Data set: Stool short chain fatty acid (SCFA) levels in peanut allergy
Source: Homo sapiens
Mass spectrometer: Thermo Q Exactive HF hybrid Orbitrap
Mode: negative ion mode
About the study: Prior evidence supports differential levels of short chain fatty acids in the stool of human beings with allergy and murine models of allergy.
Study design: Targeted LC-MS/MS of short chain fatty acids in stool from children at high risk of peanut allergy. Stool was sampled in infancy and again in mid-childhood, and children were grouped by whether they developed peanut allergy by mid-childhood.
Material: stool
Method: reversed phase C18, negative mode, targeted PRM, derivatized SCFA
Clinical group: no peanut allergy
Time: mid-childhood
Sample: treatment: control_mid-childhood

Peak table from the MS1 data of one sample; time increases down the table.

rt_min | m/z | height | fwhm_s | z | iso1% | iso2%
8.52 | 288.0912 | 6.2e3 | 2 | - | - | -
8.52 | 165.9294 | 6.2e3 | 12 | - | - | -
8.53 | 298.1198 | 1.6e4 | 3 | - | - | -
8.53 | 315.1104 | 1.2e4 | 3 | - | - | -
8.53 | 291.8831 | 1.1e4 | 23 | - | - | -
8.53 | 399.9191 | 7.8e3 | 40 | - | - | -
8.53 | 386.8616 | 7.8e3 | 29 | - | - | -
8.53 | 259.1182 | 7.2e3 | 42 | - | - | -
8.53 | 356.9401 | 6.5e3 | 9 | - | - | -
8.53 | 183.9134 | 6.3e3 | 6 | - | - | -
8.53 | 252.1144 | 2.2e4 | 3 | - | - | -
8.53 | 331.1545 | 1.5e4 | 8 | - | - | -
8.53 | 385.1322 | 7.2e3 | 30 | - | - | -
8.53 | 225.9149 | 6.3e3 | 4 | - | - | -
8.54 | 350.9230 | 6.2e3 | 4 | - | - | -
8.54 | 337.8884 | 6.9e3 | 8 | - | - | -
8.55 | 297.0796 | 7.4e3 | 19 | - | - | -
8.55 | 265.9100 | 6.8e3 | 6 | - | - | -
8.55 | 217.1073 | 6.2e3 | 3 | - | - | -
8.55 | 297.1160 | 2.3e4 | 7 | - | - | -
8.56 | 365.8883 | 9.4e3 | 27 | - | - | -
8.56 | 360.8572 | 8.4e3 | 60 | - | - | -
8.56 | 426.8474 | 6.7e3 | 13 | - | - | -
8.56 | 167.8355 | 1.0e4 | 11 | - | - | -
8.56 | 170.8321 | 6.6e3 | 12 | - | - | -
8.56 | 219.8618 | 6.4e3 | 11 | - | - | -
8.57 | 255.1233 | 2.1e4 | 12 | - | - | -
8.57 | 174.9960 | 1.6e4 | 30 | - | - | -
8.57 | 299.0952 | 1.3e4 | 7 | - | - | -
8.57 | 320.9031 | 1.1e4 | 59 | - | - | -
8.57 | 180.9298 | 7.5e3 | 1 | - | - | -
8.57 | 236.9784 | 7.1e3 | 7 | - | - | -
8.57 | 209.9204 | 6.3e3 | 6 | - | - | -
8.57 | 411.8541 | 6.2e3 | 11 | - | - | -
8.58 | 165.8931 | 1.3e4 | 59 | - | - | -
8.58 | 181.0154 | 9.8e3 | 37 | - | - | -
8.58 | 174.9148 | 9.4e3 | 1 | - | - | -
8.58 | 403.8778 | 6.6e3 | 4 | - | - | -
8.59 | 219.9492 | 1.0e4 | 59 | - | - | -
8.59 | 213.0144 | 6.2e3 | 4 | - | - | -
8.59 | 169.8325 | 9.1e3 | 23 | - | - | -
8.59 | 162.0184 | 8.9e3 | 8 | - | - | -
8.60 | 247.0829 | 8.2e3 | 3 | - | - | -
8.60 | 273.1339 | 6.5e3 | 19 | - | - | -
8.60 | 242.8742 | 1.0e4 | 16 | - | - | -
8.60 | 371.1164 | 8.4e3 | 7 | - | - | -
8.61 | 267.8474 | 1.2e4 | 60 | - | - | -
8.62 | 290.0389 | 1.2e4 | 3 | - | - | -
8.62 | 353.1421 | 1.7e4 | 8 | 1 | 26 | -
8.63 | 447.2205 | 1.9e4 | 13 | - | - | -
8.63 | 223.2006 | 1.1e4 | 2 | - | - | -
8.63 | 224.9120 | 7.1e3 | 12 | - | - | -
8.63 | 183.0263 | 6.7e3 | 8 | - | - | -
8.63 | 459.8836 | 6.7e3 | 16 | - | - | -
8.64 | 219.9223 | 7.6e3 | 3 | - | - | -
8.64 | 485.9934 | 7.3e3 | 3 | - | - | -
8.64 | 487.0015 | 7.7e3 | 2 | - | - | -
8.65 | 388.1024 | 2.6e4 | 3 | - | - | -
8.65 | 348.1330 | 1.1e4 | 2 | - | - | -
8.65 | 269.1389 | 9.3e3 | 12 | - | - | -
8.65 | 373.0896 | 7.8e3 | 1 | - | - | -
8.65 | 294.1091 | 6.8e3 | 2 | - | - | -
8.65 | 378.1468 | 2.1e4 | 2 | - | - | -
8.65 | 483.9958 | 1.2e4 | 3 | - | - | -
8.65 | 255.0326 | 8.1e3 | 26 | - | - | -
8.65 | 485.0037 | 7.8e3 | 2 | - | - | -
8.65 | 330.1456 | 1.0e4 | 6 | - | - | -
8.65 | 169.0494 | 6.8e3 | 15 | - | - | -
8.65 | 397.1295 | 6.5e3 | 6 | - | - | -
8.66 | 347.0718 | 2.1e4 | 15 | - | - | -
8.66 | 247.0736 | 1.6e4 | 15 | - | - | -
8.66 | 445.0637 | 1.0e4 | 3 | - | - | -
8.66 | 214.1439 | 6.6e3 | 5 | - | - | -
8.66 | 307.1406 | 1.3e4 | 3 | - | - | -
8.67 | 280.0877 | 9.3e3 | 17 | - | - | -
8.67 | 244.8969 | 7.4e3 | 30 | - | - | -
8.67 | 439.1402 | 7.1e3 | 12 | - | - | -
8.67 | 464.8776 | 6.4e3 | 12 | - | - | -
8.67 | 283.1004 | 1.2e4 | 7 | - | - | -
8.67 | 265.9100 | 6.8e3 | 17 | - | - | -
8.67 | 214.1066 | 6.6e3 | 3 | - | - | -
8.68 | 413.1999 | 7.4e3 | 2 | - | - | -
8.68 | 243.1594 | 6.6e3 | 3 | - | - | -
8.68 | 241.1317 | 7.6e3 | 2 | - | - | -
8.69 | 258.1058 | 7.9e3 | 13 | - | - | -
8.69 | 342.1455 | 1.6e4 | 10 | - | - | -
8.69 | 409.1295 | 9.6e3 | 11 | - | - | -
8.69 | 259.1545 | 6.7e3 | 3 | - | - | -
8.70 | 167.1065 | 2.1e4 | 16 | - | - | -
8.70 | 174.9134 | 1.6e4 | 9 | - | - | -
8.70 | 387.8756 | 6.2e3 | 2 | - | - | -
8.70 | 341.1598 | 8.1e3 | 10 | - | - | -
8.71 | 187.9407 | 6.7e3 | 8 | - | - | -
8.71 | 168.9478 | 6.2e3 | 3 | - | - | -
8.71 | 442.2090 | 8.2e3 | 2 | - | - | -
8.72 | 198.0922 | 1.9e4 | 3 | - | - | -
8.72 | 373.1495 | 1.4e4 | 8 | - | - | -
8.72 | 359.8704 | 1.2e4 | 61 | - | - | -
8.73 | 170.8320 | 7.5e3 | 31 | - | - | -
8.73 | 248.8868 | 6.3e3 | 6 | - | - | -
8.74 | 361.2016 | 7.9e3 | 3 | - | - | -
8.74 | 437.8477 | 6.4e3 | 14 | - | - | -
8.74 | 217.1628 | 6.2e3 | 2 | - | - | -
8.74 | 356.1613 | 8.2e3 | 16 | - | - | -
8.74 | 430.9275 | 6.3e3 | 6 | - | - | -
8.75 | 425.1610 | 1.9e4 | 6 | - | - | -
8.75 | 185.0420 | 7.7e3 | 12 | - | - | -
8.75 | 269.0557 | 1.3e4 | 13 | - | - | -
8.75 | 386.1181 | 1.3e4 | 3 | - | - | -
8.75 | 318.8742 | 1.1e4 | 49 | - | - | -
8.75 | 283.9128 | 1.1e4 | 61 | - | - | -
8.75 | 329.8378 | 7.6e3 | 29 | - | - | -
8.75 | 274.9597 | 6.2e3 | 8 | - | - | -
8.76 | 383.0992 | 1.1e4 | 3 | - | - | -
8.76 | 180.9290 | 9.3e3 | 21 | - | - | -
8.76 | 389.8910 | 8.8e3 | 19 | - | - | -
8.76 | 267.8863 | 7.1e3 | 23 | - | - | -
8.76 | 392.8691 | 6.7e3 | 13 | - | - | -
8.76 | 177.9044 | 6.7e3 | 4 | - | - | -
8.76 | 295.8811 | 7.3e3 | 9 | - | - | -
8.77 | 411.8929 | 7.5e3 | 26 | - | - | -
8.77 | 337.0432 | 6.2e3 | 3 | - | - | -
8.78 | 225.9148 | 6.9e3 | 8 | - | - | -
8.78 | 171.1015 | 7.8e3 | 58 | - | - | -
8.78 | 236.0669 | 7.1e3 | 2 | - | - | -
8.79 | 351.1919 | 2.9e4 | 3 | 1 | 21 | -
8.79 | 305.1865 | 1.3e4 | 3 | - | - | -
8.79 | 213.1123 | 1.1e4 | 13 | - | - | -
8.79 | 373.1739 | 8.0e3 | 2 | - | - | -
8.79 | 310.8615 | 7.2e3 | 8 | - | - | -
8.79 | 385.1321 | 6.8e3 | 8 | - | - | -
8.79 | 162.0184 | 6.6e3 | 2 | - | - | -
8.79 | 183.0263 | 6.3e3 | 12 | - | - | -
8.80 | 201.0758 | 6.8e3 | 13 | - | - | -
8.80 | 168.9477 | 6.4e3 | 8 | - | - | -
8.81 | 273.1339 | 8.8e3 | 18 | - | - | -
8.81 | 202.9600 | 6.4e3 | 13 | - | - | -
8.82 | 349.1085 | 1.1e4 | 6 | - | - | -
8.82 | 174.9145 | 1.1e4 | 2 | - | - | -
8.82 | 482.2361 | 7.8e3 | 2 | - | - | -
8.82 | 164.0453 | 6.6e3 | 1 | - | - | -
8.82 | 430.9276 | 6.3e3 | 8 | - | - | -
8.82 | 425.1246 | 1.4e4 | 8 | - | - | -
8.82 | 465.2458 | 1.2e4 | 3 | - | - | -
8.82 | 271.1546 | 9.4e3 | 7 | - | - | -
8.82 | 267.8723 | 8.6e3 | 3 | - | - | -
8.82 | 209.9204 | 6.3e3 | 7 | - | - | -
8.82 | 477.1892 | 6.2e3 | 1 | - | - | -
8.83 | 345.1700 | 9.9e3 | 4 | - | - | -
8.83 | 371.1890 | 7.9e3 | 5 | - | - | -
8.84 | 307.1182 | 8.5e3 | 4 | - | - | -
8.84 | 218.9694 | 7.0e3 | 8 | - | - | -
8.84 | 245.1023 | 6.8e3 | 26 | - | - | -
8.84 | 426.8474 | 6.7e3 | 8 | - | - | -
8.84 | 416.2284 | 9.7e3 | 2 | - | - | -
8.84 | 369.1735 | 7.6e3 | 4 | - | - | -
8.84 | 359.1331 | 7.1e3 | 5 | - | - | -
8.84 | 259.9087 | 6.1e3 | 4 | - | - | -
8.84 | 383.1423 | 6.3e3 | 2 | - | - | -
8.85 | 472.1577 | 2.6e4 | 2 | 1 | 25 | -
8.85 | 173.1172 | 8.0e3 | 33 | - | - | -
8.85 | 244.9847 | 6.5e3 | 19 | - | - | -
8.85 | 227.1280 | 1.3e4 | 11 | - | - | -
8.85 | 438.8732 | 1.1e4 | 60 | - | - | -
8.85 | 344.1248 | 9.2e3 | 12 | - | - | -
8.86 | 299.1592 | 1.7e4 | 5 | - | - | -
8.86 | 377.8662 | 6.5e3 | 5 | - | - | -
8.86 | 210.9827 | 6.2e3 | 8 | - | - | -
8.86 | 183.9134 | 7.0e3 | 3 | - | - | -
8.86 | 299.0951 | 6.7e3 | 2 | - | - | -
8.86 | 177.9044 | 6.6e3 | 5 | - | - | -
8.86 | 327.9733 | 6.5e3 | 4 | - | - | -
8.87 | 415.2155 | 8.5e3 | 2 | - | - | -
8.87 | 369.1371 | 7.8e3 | 33 | - | - | -
8.87 | 154.9892 | 6.5e3 | 14 | - | - | -
8.87 | 312.0654 | 8.8e3 | 2 | - | - | -
8.87 | 377.2175 | 7.6e3 | 9 | - | - | -
8.87 | 386.8617 | 6.4e3 | 4 | - | - | -
8.87 | 197.9221 | 6.4e3 | 3 | - | - | -
8.88 | 257.1389 | 2.3e4 | 8 | - | - | -
8.88 | 215.0089 | 1.7e4 | 4 | - | - | -
8.88 | 187.0601 | 6.8e3 | 18 | - | - | -
8.88 | 263.8888 | 6.1e3 | 11 | - | - | -
8.88 | 224.9119 | 6.8e3 | 16 | - | - | -
8.88 | 181.9308 | 6.2e3 | 16 | - | - | -
8.89 | 432.8644 | 8.8e3 | 36 | - | - | -
8.89 | 322.1654 | 7.5e3 | 3 | - | - | -
8.89 | 449.1220 | 6.8e3 | 4 | - | - | -
8.89 | 152.9241 | 6.8e3 | 3 | - | - | -
8.89 | 217.1628 | 8.6e3 | 3 | - | - | -
8.89 | 285.1247 | 6.2e3 | 3 | - | - | -
8.90 | 322.1402 | 2.3e4 | 3 | - | - | -
8.90 | 276.1599 | 2.1e4 | 3 | - | - | -
8.90 | 299.1593 | 1.9e4 | 2 | - | - | -
8.90 | 159.1014 | 1.9e4 | 12 | - | - | -
8.90 | 447.1428 | 6.5e3 | 6 | - | - | -
8.91 | 372.1561 | 2.2e4 | 18 | - | - | -
8.91 | 387.8756 | 6.4e3 | 9 | - | - | -
8.92 | 313.1110 | 2.6e4 | 6 | - | - | -
8.92 | 236.1033 | 6.3e3 | 15 | - | - | -
8.92 | 459.8836 | 6.3e3 | 10 | - | - | -
8.92 | 257.1752 | 8.1e3 | 14 | - | - | -
8.93 | 358.1770 | 2.5e4 | 7 | - | - | -
8.93 | 402.1178 | 1.2e4 | 3 | - | - | -
8.93 | 371.1163 | 1.9e4 | 4 | - | - | -
8.93 | 324.1718 | 1.9e4 | 3 | - | - | -
8.94 | 361.2015 | 1.0e4 | 3 | - | - | -
8.94 | 452.1933 | 6.1e3 | 2 | - | - | -
8.95 | 216.1314 | 3.0e4 | 5 | - | - | -
8.95 | 398.8859 | 8.0e3 | 41 | - | - | -
8.95 | 160.8408 | 7.3e3 | 26 | - | - | -
8.95 | 352.9116 | 6.2e3 | 4 | - | - | -
8.95 | 185.0420 | 6.6e3 | 8 | - | - | -
8.95 | 214.1440 | 6.4e3 | 7 | - | - | -
8.95 | 162.0184 | 6.4e3 | 4 | - | - | -
8.95 | 271.1546 | 6.2e3 | 2 | - | - | -
8.96 | 305.0978 | 1.4e4 | 5 | - | - | -
8.96 | 165.9294 | 6.4e3 | 12 | - | - | -
8.96 | 257.8185 | 1.3e4 | 59 | - | - | -
8.96 | 180.0291 | 1.1e4 | 18 | - | - | -
8.96 | 203.0553 | 6.5e3 | 4 | - | - | -
8.97 | 259.1546 | 1.2e4 | 4 | - | - | -
8.97 | 162.8922 | 8.2e3 | 6 | - | - | -
8.97 | 263.8889 | 6.3e3 | 3 | - | - | -
8.97 | 357.1546 | 6.2e3 | 3 | - | - | -
8.97 | 402.0888 | 2.5e4 | 3 | - | - | -
8.97 | 365.0023 | 1.9e4 | 3 | - | - | -
8.97 | 267.1117 | 1.9e4 | 3 | - | - | -
8.97 | 396.0717 | 1.3e4 | 3 | - | - | -
8.97 | 156.0654 | 7.1e3 | 2 | - | - | -
8.97 | 384.0500 | 6.9e3 | 2 | - | - | -
8.97 | 385.1321 | 6.8e3 | 5 | - | - | -
8.97 | 363.0048 | 2.7e4 | 3 | - | - | -
8.97 | 411.0365 | 9.9e3 | 3 | - | - | -
8.97 | 324.0726 | 8.7e3 | 3 | - | - | -
8.97 | 380.1070 | 8.6e3 | 2 | - | - | -
8.97 | 254.9051 | 7.6e3 | 5 | - | - | -
8.97 | 479.0236 | 7.3e3 | 2 | - | - | -
8.97 | 285.1338 | 7.1e3 | 11 | - | - | -
8.98 | 249.9042 | 1.5e4 | 59 | - | - | -
8.98 | 364.0911 | 7.2e3 | 2 | - | - | -
8.98 | 403.8778 | 6.6e3 | 15 | - | - | -
8.98 | 344.1437 | 2.6e4 | 3 | - | - | -
8.98 | 314.1683 | 6.9e3 | 9 | - | - | -
8.99 | 299.1594 | 2.5e4 | 7 | - | - | -
8.99 | 339.1629 | 7.4e3 | 28 | - | - | -
8.99 | 169.0494 | 6.4e3 | 10 | - | - | -
8.99 | 183.0264 | 6.3e3 | 1 | - | - | -
8.99 | 182.8989 | 1.5e4 | 60 | - | - | -
8.99 | 377.1018 | 6.7e3 | 2 | - | - | -
8.99 | 222.9054 | 6.2e3 | 5 | - | - | -
8.99 | 344.1248 | 6.2e3 | 10 | - | - | -
8.99 | 319.8885 | 6.1e3 | 13 | - | - | -
9.00 | 404.1207 | 9.1e3 | 2 | - | - | -
9.00 | 273.1703 | 7.8e3 | 6 | - | - | -
9.00 | 477.1170 | 6.3e3 | 3 | - | - | -
9.00 | 409.1296 | 2.5e4 | 5 | 1 | 23 | -
9.00 | 180.9294 | 8.9e3 | 7 | - | - | -
9.00 | 310.8615 | 8.2e3 | 15 | - | - | -
9.00 | 444.8903 | 6.9e3 | 8 | - | - | -
9.00 | 428.1135 | 6.6e3 | 3 | - | - | -
9.00 | 244.8875 | 6.4e3 | 9 | - | - | -
9.01 | 174.9141 | 1.5e4 | 8 | - | - | -
9.01 | 268.0756 | 1.2e4 | 3 | - | - | -
9.01 | 239.9343 | 7.3e3 | 26 | - | - | -
9.01 | 371.1891 | 6.7e3 | 6 | - | - | -
9.01 | 214.0178 | 8.4e3 | 23 | - | - | -
9.01 | 389.8909 | 7.4e3 | 10 | - | - | -
9.01 | 273.1339 | 7.1e3 | 10 | - | - | -
9.02 | 198.9216 | 6.7e3 | 3 | - | - | -
9.02 | 417.1114 | 6.6e3 | 7 | - | - | -
9.02 | 275.9056 | 6.6e3 | 2 | - | - | -
9.02 | 487.2364 | 7.7e3 | 2 | - | - | -
9.03 | 175.0600 | 7.2e3 | 7 | - | - | -
9.03 | 218.9694 | 7.0e3 | 8 | - | - | -
9.03 | 255.8214 | 1.3e4 | 59 | - | - | -
9.03 | 169.8325 | 8.7e3 | 30 | - | - | -
9.04 | 328.1300 | 9.4e3 | 6 | - | - | -
9.05 | 196.9209 | 8.8e3 | 33 | - | - | -
9.05 | 423.1455 | 6.6e3 | 5 | - | - | -
9.05 | 183.0264 | 6.5e3 | 6 | - | - | -
9.06 | 209.9181 | 9.1e3 | 52 | - | - | -
9.06 | 356.1613 | 8.6e3 | 11 | - | - | -
9.06 | 153.8673 | 7.2e3 | 13 | - | - | -
9.06 | 233.9462 | 6.8e3 | 2 | - | - | -
9.06 | 387.1054 | 1.0e4 | 3 | - | - | -
9.06 | 287.1496 | 7.5e3 | 5 | - | - | -
9.06 | 399.9192 | 7.1e3 | 9 | - | - | -
9.06 | 212.9100 | 6.9e3 | 6 | - | - | -
9.07 | 344.9783 | 9.8e3 | 6 | - | - | -
9.07 | 373.1489 | 6.7e3 | 4 | - | - | -
9.08 | 425.1610 | 1.5e4 | 5 | - | - | -
9.08 | 388.1818 | 7.7e3 | 3 | - | - | -
9.08 | 295.8812 | 6.6e3 | 7 | - | - | -
9.08 | 470.1420 | 1.0e4 | 3 | - | - | -
9.08 | 261.8918 | 9.5e3 | 16 | - | - | -
9.09 | 162.0184 | 7.4e3 | 6 | - | - | -
9.09 | 299.0951 | 6.8e3 | 8 | - | - | -
9.09 | 464.8776 | 6.2e3 | 4 | - | - | -
9.10 | 265.8504 | 1.8e4 | 60 | - | - | -
9.10 | 185.0420 | 6.5e3 | 5 | - | - | -
9.11 | 283.1335 | 1.0e4 | 4 | - | - | -
9.11 | 393.0984 | 9.0e3 | 3 | - | - | -
9.11 | 403.8778 | 7.0e3 | 5 | - | - | -
9.11 | 450.1174 | 6.4e3 | 3 | - | - | -
9.12 | 173.9766 | 2.7e4 | 3 | - | - | -
9.12 | 254.9050 | 6.5e3 | 2 | - | - | -
9.12 | 307.1493 | 6.4e3 | 2 | - | - | -
9.13 | 174.9139 | 1.5e4 | 5 | - | - | -
9.13 | 297.2461 | 7.2e3 | 1 | - | - | -
9.13 | 382.8607 | 6.5e3 | 4 | - | - | -
9.13 | 297.0622 | 1.5e4 | 12 | - | - | -
9.13 | 180.9289 | 9.1e3 | 5 | - | - | -
9.13 | 275.9055 | 6.9e3 | 8 | - | - | -
9.13 | 267.8863 | 6.8e3 | 6 | - | - | -
9.14 | 379.1190 | 1.8e4 | 7 | - | - | -
9.14 | 261.8504 | 1.7e4 | 54 | - | - | -
9.14 | 423.0986 | 1.6e4 | 15 | - | - | -
9.14 | 495.0977 | 1.3e4 | 21 | - | - | -
9.14 | 222.0512 | 1.1e4 | 3 | - | - | -
9.14 | 385.8792 | 9.9e3 | 60 | - | - | -
9.14 | 242.8739 | 9.7e3 | 10 | - | - | -
9.14 | 339.1441 | 8.2e3 | 6 | - | - | -
9.14 | 491.0858 | 6.7e3 | 11 | - | - | -
9.14 | 151.0387 | 1.8e4 | 22 | - | - | -
9.14 | 262.0464 | 1.7e4 | 3 | - | - | -
9.14 | 154.9892 | 8.4e3 | 9 | - | - | -
9.14 | 237.9553 | 7.5e3 | 2 | - | - | -
9.14 | 360.1517 | 6.9e3 | 2 | - | - | -
9.14 | 437.8477 | 6.4e3 | 13 | - | - | -
9.14 | 217.1072 | 6.3e3 | 2 | - | - | -
9.14 | 181.9308 | 6.2e3 | 10 | - | - | -
9.14 | 398.8859 | 6.1e3 | 4 | - | - | -
9.15 | 285.1161 | 2.1e4 | 4 | - | - | -
9.15 | 443.0951 | 1.5e4 | 3 | - | - | -
9.15 | 451.1132 | 2.1e4 | 3 | - | - | -
9.15 | 478.1322 | 1.7e4 | 3 | - | - | -
9.15 | 387.1709 | 9.0e3 | 2 | - | - | -
9.15 | 189.9200 | 6.6e3 | 8 | - | - | -
9.15 | 191.0704 | 6.3e3 | 3 | - | - | -
9.16 | 297.2428 | 1.6e4 | 3 | - | - | -
9.16 | 321.1563 | 1.1e4 | 4 | - | - | -
9.16 | 268.8680 | 6.4e3 | 5 | - | - | -
9.16 | 162.0184 | 6.4e3 | 2 | - | - | -
9.16 | 328.1299 | 7.3e3 | 2 | - | - | -
9.17 | 333.1814 | 1.6e4 | 3 | - | - | -
9.17 | 174.9958 | 1.5e4 | 3 | - | - | -
9.17 | 239.1282 | 1.1e4 | 8 | - | - | -
9.17 | 430.9276 | 6.3e3 | 11 | - | - | -
9.17 | 332.9942 | 2.0e4 | 3 | - | - | -
9.17 | 367.1355 | 1.4e4 | 22 | - | - | -
9.17 | 152.0340 | 9.5e3 | 6 | - | - | -
9.17 | 460.0854 | 7.4e3 | 14 | - | - | -
9.17 | 244.9848 | 6.4e3 | 2 | - | - | -
9.17 | 318.9515 | 6.3e3 | 5 | - | - | -
9.18 | 304.0909 | 1.8e4 | 3 | - | - | -
9.18 | 408.2232 | 1.7e4 | 3 | - | - | -
9.18 | 434.1305 | 1.4e4 | 21 | - | - | -
9.18 | 365.8884 | 9.0e3 | 21 | - | - | -
9.18 | 162.8922 | 7.6e3 | 10 | - | - | -
9.18 | 187.9407 | 7.3e3 | 26 | - | - | -
9.18 | 201.0759 | 6.4e3 | 8 | - | - | -
9.18 | 344.1249 | 6.4e3 | 3 | - | - | -
9.18 | 168.9478 | 6.2e3 | 2 | - | - | -
9.18 | 237.1005 | 2.8e4 | 4 | - | - | -
9.18 | 282.1090 | 1.6e4 | 3 | - | - | -
9.18 | 160.9342 | 1.6e4 | 32 | - | - | -
9.18 | 334.9919 | 1.3e4 | 3 | - | - | -
9.18 | 329.8378 | 6.8e3 | 2 | - | - | -
9.18 | 350.0964 | 6.7e3 | 3 | - | - | -
9.18 | 449.0134 | 6.4e3 | 2 | - | - | -
9.19 | 275.0744 | 2.3e4 | 5 | - | - | -
9.19 | 339.1264 | 2.1e4 | 19 | - | - | -
9.19 | 297.2457 | 1.0e4 | 1 | - | - | -
9.19 | 325.1474 | 8.1e3 | 43 | - | - | -
9.19 | 255.1595 | 8.1e3 | 2 | - | - | -
9.19 | 389.8910 | 6.5e3 | 1 | - | - | -
9.19 | 420.9064 | 6.3e3 | 2 | - | - | -
9.19 | 286.9077 | 9.1e3 | 59 | - | - | -
9.19 | 390.9009 | 8.0e3 | 7 | - | - | -
9.19 | 288.9140 | 7.8e3 | 51 | - | - | -
9.19 | 323.1681 | 7.2e3 | 29 | - | - | -
9.20 | 454.2089 | 3.0e4 | 3 | 1 | 23 | -
9.20 | 174.9971 | 1.1e4 | 3 | - | - | -
9.20 | 178.8142 | 9.2e3 | 25 | - | - | -
9.20 | 335.1470 | 2.0e4 | 4 | - | - | -
9.20 | 157.0493 | 1.2e4 | 13 | - | - | -
9.20 | 255.1233 | 1.0e4 | 8 | - | - | -
9.20 | 290.9027 | 7.2e3 | 10 | - | - | -
9.21 | 439.1400 | 1.6e4 | 4 | - | - | -
9.21 | 299.1316 | 1.2e4 | 4 | - | - | -
9.21 | 265.1474 | 1.2e4 | 21 | - | - | -
9.21 | 369.1734 | 8.8e3 | 16 | - | - | -
9.21 | 313.8800 | 7.9e3 | 4 | - | - | -
9.21 | 341.1784 | 1.8e4 | 33 | - | - | -
9.21 | 180.9290 | 1.1e4 | 4 | - | - | -
9.21 | 209.9345 | 9.1e3 | 11 | - | - | -
9.22 | 300.1514 | 2.4e4 | 21 | - | - | -
9.22 | 174.9137 | 1.8e4 | 17 | - | - | -
9.22 | 417.1116 | 1.6e4 | 3 | - | - | -
